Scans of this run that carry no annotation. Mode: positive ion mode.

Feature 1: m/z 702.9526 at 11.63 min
126.068:15 133.085:25 144.078:25 149.096:22 163.112:10 165.092:34 166.091:12 177.110:22 184.074:23 249.112:21 254.144:9 265.110:16 293.137:24 480.255:12 511.372:18 555.395:11 556.408:8 694.437:10 694.945:11 700.474:20 700.978:15 702.952:100

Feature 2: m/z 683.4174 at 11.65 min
133.085:14 144.079:9 149.097:16 165.094:26 166.094:8 176.155:6 188.103:7 245.230:8 249.113:7 280.264:8 293.138:12 298.269:6 454.291:6 458.243:5 467.255:6 555.413:6 656.343:6 672.425:10 672.922:6 680.936:25 681.439:25 683.414:100

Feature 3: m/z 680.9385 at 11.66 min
99.045:20 101.071:57 102.074:21 133.085:54 144.078:36 149.095:68 163.111:31 165.090:56 166.090:29 177.107:40 221.136:33 249.114:51 280.267:29 282.277:19 293.138:51 302.215:18 511.372:20 538.521:20 646.613:18 658.370:20 672.417:33 680.938:100

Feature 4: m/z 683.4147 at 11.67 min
117.090:8 133.085:13 144.076:12 165.089:17 166.094:10 188.106:8 194.153:7 232.129:8 262.249:7 293.138:10 454.293:10 458.236:8 599.489:7 656.354:8 657.376:13 665.624:7 672.434:10 672.916:7 680.933:40 681.051:7 681.440:29 683.414:100

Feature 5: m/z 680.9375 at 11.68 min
101.070:92 133.086:64 135.115:41 144.078:62 145.052:38 149.096:57 152.082:38 165.092:74 166.094:50 188.100:37 221.135:39 232.133:44 235.098:35 249.112:75 263.240:46 293.138:78 294.140:46 511.372:50 538.521:50 678.444:47 678.964:35 680.936:100

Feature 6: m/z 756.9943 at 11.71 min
184.074:100 754.016:5

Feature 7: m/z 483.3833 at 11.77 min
109.103:12 135.118:6 149.098:9 149.138:7 175.147:5 189.162:8 203.178:4 233.186:10 261.221:7 269.222:4 287.239:10 480.507:4 480.549:12 481.553:8 483.383:100

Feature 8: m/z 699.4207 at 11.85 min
133.085:28 144.076:48 149.095:82 166.090:60 177.114:29 188.103:55 210.115:34 221.136:26 232.127:29 249.110:36 276.152:19 293.140:45 306.278:38 513.395:23 557.421:25 653.311:31 696.120:20 696.447:24 697.100:71 697.432:100 697.764:67 699.419:85

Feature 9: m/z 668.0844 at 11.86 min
124.079:24 133.086:42 144.078:39 146.067:13 149.095:100 166.090:50 177.112:39 188.103:26 210.117:20 221.118:16 221.137:16 232.135:14 249.111:34 293.139:29 481.264:12 513.391:27 514.394:16 557.419:19 662.407:18 666.097:20 666.436:19 668.082:90

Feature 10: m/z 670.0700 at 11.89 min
133.086:12 144.077:18 149.096:33 166.091:24 177.113:11 188.104:10 210.117:9 249.111:17 293.138:13 513.394:18 514.396:9 557.419:12 626.352:6 662.073:14 662.413:10 662.740:9 666.768:14 667.101:9 667.748:94 668.085:100 668.418:48 670.072:79

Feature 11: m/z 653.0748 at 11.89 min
99.043:11 133.085:34 144.077:51 146.065:14 149.096:55 150.099:10 166.090:24 177.112:33 188.102:14 210.116:13 221.139:10 249.111:26 293.139:26 513.394:26 514.394:10 557.422:12 645.749:14 646.084:11 647.397:14 647.727:12 651.420:39 653.074:100

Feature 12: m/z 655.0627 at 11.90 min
99.044:6 133.086:17 144.077:15 149.097:28 163.111:6 166.090:16 177.112:12 188.102:10 210.116:8 249.113:19 254.141:6 293.138:17 513.394:12 557.416:8 647.394:10 647.733:6 648.360:7 651.421:7 652.092:12 653.074:62 653.408:67 655.061:100

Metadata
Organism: Homo sapiens
Acquired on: maXis
Study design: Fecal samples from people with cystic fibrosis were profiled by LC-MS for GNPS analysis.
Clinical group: cystic fibrosis
Material: feces
Dataset: CF Fecal study
Accession: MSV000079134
